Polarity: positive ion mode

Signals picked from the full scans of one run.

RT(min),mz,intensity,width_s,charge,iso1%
4.12,687.425,9.5e3,2,-,-
4.12,570.349,9.1e3,2,3,88
4.12,575.181,8.9e3,2,-,-
4.12,853.493,8.2e3,2,-,-
4.12,575.350,7.3e3,1,-,-
4.13,580.035,3.2e4,3,-,-
4.13,860.525,3.1e4,2,2,58
4.13,578.703,3.1e4,3,2,110
4.13,580.522,2.9e4,2,-,-
4.13,859.035,2.8e4,2,2,167
4.13,580.689,2.6e4,3,2,41
4.13,692.427,2.5e4,3,1,37
4.13,576.033,2.3e4,3,3,57
4.13,576.198,2.3e4,2,-,-
4.13,693.222,1.8e4,3,-,-
4.13,691.639,1.7e4,3,-,-
4.13,576.687,1.7e4,3,3,89
4.13,687.830,1.6e4,2,-,-
4.13,687.629,1.5e4,2,-,-
4.13,583.196,1.5e4,3,2,98
4.13,580.855,1.4e4,2,3,75
4.13,683.820,1.2e4,2,-,-
4.13,692.626,1.1e4,2,-,-
4.13,861.762,1.1e4,2,2,61
4.13,575.860,1.0e4,2,-,-
4.13,861.516,8.9e3,2,2,117
4.13,679.815,8.6e3,2,-,-
4.13,864.503,7.9e3,1,-,-
4.13,678.621,7.8e3,2,-,-
4.13,864.254,7.6e3,1,-,-
4.13,569.852,6.6e3,2,-,-
4.13,699.639,3.2e4,2,-,-
4.13,587.368,3.1e4,3,3,76
4.13,700.634,2.9e4,3,1,41
4.13,871.530,2.7e4,2,2,64
4.13,587.862,2.6e4,3,3,70
4.13,870.038,2.3e4,3,1,58
4.13,583.540,2.2e4,2,-,-
4.13,584.193,1.9e4,3,-,-
4.13,871.283,1.9e4,3,2,156
4.13,576.856,1.7e4,3,3,70
4.13,579.366,1.7e4,2,-,-
4.13,700.442,1.6e4,3,-,-
4.13,584.025,1.3e4,2,3,111
4.13,872.772,1.2e4,2,-,-
4.13,585.189,1.0e4,2,-,-
4.13,590.189,9.4e3,2,-,-
4.13,872.523,9.3e3,2,2,104
4.13,696.233,8.7e3,1,-,-
4.13,702.228,8.6e3,2,-,-
4.13,696.839,8.1e3,1,-,-
4.13,597.365,8.0e3,2,3,127
4.13,581.022,7.9e3,1,-,-
4.13,576.538,7.7e3,1,-,-
4.13,582.184,7.5e3,1,3,115
4.13,875.767,7.1e3,2,-,-
4.14,593.378,3.0e4,2,2,117
4.14,709.440,2.8e4,3,1,42
4.14,882.537,2.6e4,2,2,64
4.14,710.037,2.3e4,2,1,40
4.14,881.047,2.2e4,2,2,172
4.14,590.705,2.1e4,3,3,68
4.14,598.209,2.0e4,2,-,-
4.14,893.294,1.8e4,2,2,126
4.14,583.367,1.8e4,3,3,81
4.14,709.249,1.7e4,3,-,-
4.14,591.532,1.6e4,3,-,-
4.14,696.437,1.5e4,2,-,-
4.14,591.366,1.3e4,2,3,128
4.14,696.635,1.2e4,3,-,-
4.14,590.533,1.1e4,2,3,147
4.14,701.435,1.1e4,2,-,-
4.14,588.690,1.1e4,3,-,-
4.14,597.198,1.0e4,3,2,98
4.14,596.194,9.8e3,2,-,-
4.14,589.694,8.4e3,2,3,100
4.14,883.525,8.0e3,2,2,107
4.14,299.111,7.1e3,2,-,-
4.14,723.447,6.4e3,2,-,-
4.14,886.774,5.4e3,2,-,-
4.14,595.198,3.3e4,2,-,-
4.14,600.714,3.1e4,3,2,111
4.14,718.644,3.0e4,2,1,43
4.14,709.048,3.0e4,3,-,-
4.14,708.444,2.8e4,2,-,-
4.14,594.050,2.3e4,3,-,-
4.14,718.246,2.2e4,3,-,-
4.14,718.844,1.9e4,3,-,-
4.14,598.050,1.9e4,2,2,47
4.14,882.290,1.8e4,3,2,130
4.14,602.372,1.6e4,3,3,151
4.14,601.383,1.6e4,3,-,-
4.14,595.534,1.5e4,2,-,-
4.14,605.711,1.5e4,3,3,69
4.14,598.698,1.4e4,2,2,77
4.14,606.209,1.3e4,3,-,-
4.14,719.439,1.3e4,2,-,-
4.14,705.441,1.3e4,2,-,-
4.14,705.244,1.2e4,2,-,-
4.14,604.702,1.2e4,2,2,98
4.14,883.776,1.0e4,3,-,-
4.14,714.043,1.0e4,3,-,-
4.14,710.235,9.9e3,2,-,-
4.14,895.035,9.7e3,2,-,-
4.14,598.377,9.6e3,2,-,-
4.14,833.468,9.4e3,2,-,-
4.14,714.447,8.7e3,2,-,-
4.14,719.044,8.2e3,2,-,-
4.14,591.866,7.0e3,1,-,-
4.14,592.694,6.5e3,2,-,-
4.15,903.312,3.3e4,3,2,66
4.15,718.445,3.3e4,3,-,-
4.15,608.057,3.1e4,3,3,163
4.15,727.450,2.9e4,2,1,42
4.15,893.545,2.6e4,3,2,60
4.15,717.853,2.6e4,3,-,-
4.15,717.251,2.4e4,3,-,-
4.15,892.055,2.1e4,3,2,167
4.15,903.060,1.8e4,3,2,166
4.15,718.050,1.5e4,2,-,-
4.15,904.298,1.4e4,2,2,174
4.15,599.700,9.5e3,2,-,-
4.15,603.197,9.4e3,3,2,69
4.15,719.237,9.2e3,2,-,-
4.15,833.722,8.7e3,2,-,-
4.15,603.052,8.2e3,2,-,-
4.15,612.205,8.1e3,2,-,-
4.15,604.534,8.1e3,2,3,87
4.15,917.043,8.1e3,2,-,-
4.15,727.851,7.3e3,2,-,-
4.15,719.838,7.1e3,2,-,-
4.15,735.265,3.2e4,3,-,-
4.15,727.247,2.9e4,3,1,43
4.15,617.213,2.7e4,3,-,-
4.15,914.568,2.6e4,3,-,-
4.15,726.658,2.3e4,3,-,-
4.15,736.255,2.3e4,3,-,-
4.15,904.549,2.2e4,2,2,61
4.15,735.464,2.1e4,3,-,-
4.15,915.557,2.0e4,3,2,57
4.15,727.050,1.9e4,3,1,54
4.15,615.392,1.8e4,3,-,-
4.15,726.055,1.8e4,3,-,-
4.15,735.856,1.6e4,3,-,-
4.15,736.454,1.6e4,3,-,-
4.15,612.884,1.6e4,3,-,-
4.15,612.719,1.6e4,3,3,76
4.15,727.648,1.5e4,3,-,-
4.15,620.063,1.5e4,2,2,44
4.15,726.859,1.2e4,3,-,-
4.15,613.543,1.2e4,3,-,-
4.15,598.869,1.1e4,2,3,95
4.15,610.703,1.1e4,2,-,-
4.15,619.208,8.7e3,2,2,82
4.15,731.657,7.3e3,2,-,-
4.15,537.335,6.8e3,2,-,-
4.15,731.855,6.8e3,1,-,-
4.15,531.612,6.0e3,1,-,-
4.15,257.979,5.5e3,3,-,-
4.16,616.218,3.3e4,3,3,130
4.16,631.056,2.8e4,2,3,74
4.16,914.319,2.7e4,3,2,68
4.16,736.053,2.6e4,3,1,41
4.16,743.867,2.6e4,3,-,-
4.16,609.874,2.2e4,3,3,81
4.16,622.727,2.2e4,3,-,-
4.16,616.063,2.1e4,3,-,-
4.16,745.059,1.9e4,3,-,-
4.16,926.564,1.6e4,2,2,72
4.16,734.861,1.5e4,3,-,-
4.16,620.220,1.5e4,3,2,69
4.16,624.222,1.5e4,3,3,117
4.16,745.260,1.5e4,3,-,-
4.16,744.661,1.4e4,3,-,-
4.16,914.066,1.4e4,3,1,68
4.16,617.546,1.3e4,3,-,-
4.16,605.381,1.3e4,2,-,-
4.16,925.073,1.2e4,2,1,82
4.16,735.663,1.1e4,3,-,-
4.16,620.879,9.3e3,2,3,80
4.16,745.460,8.7e3,2,-,-
4.16,626.713,8.6e3,3,2,101
4.16,625.209,8.0e3,2,-,-
4.16,745.653,8.0e3,2,-,-
4.16,736.849,8.0e3,2,-,-
4.16,611.704,7.8e3,2,3,105
4.16,618.209,7.4e3,2,-,-
4.16,927.808,7.1e3,2,-,-
4.16,740.460,6.6e3,2,-,-
4.16,740.663,6.1e3,1,-,-
4.16,538.045,6.1e3,1,-,-
4.16,634.223,6.0e3,2,-,-
4.16,744.068,2.7e4,3,-,-
4.16,925.574,2.4e4,3,-,-
4.16,744.858,2.3e4,3,1,44
4.16,752.875,2.3e4,2,-,-
4.16,925.325,2.3e4,3,2,70
4.16,936.330,2.3e4,2,2,63
4.16,630.893,2.2e4,3,3,145
4.16,752.673,2.2e4,3,-,-
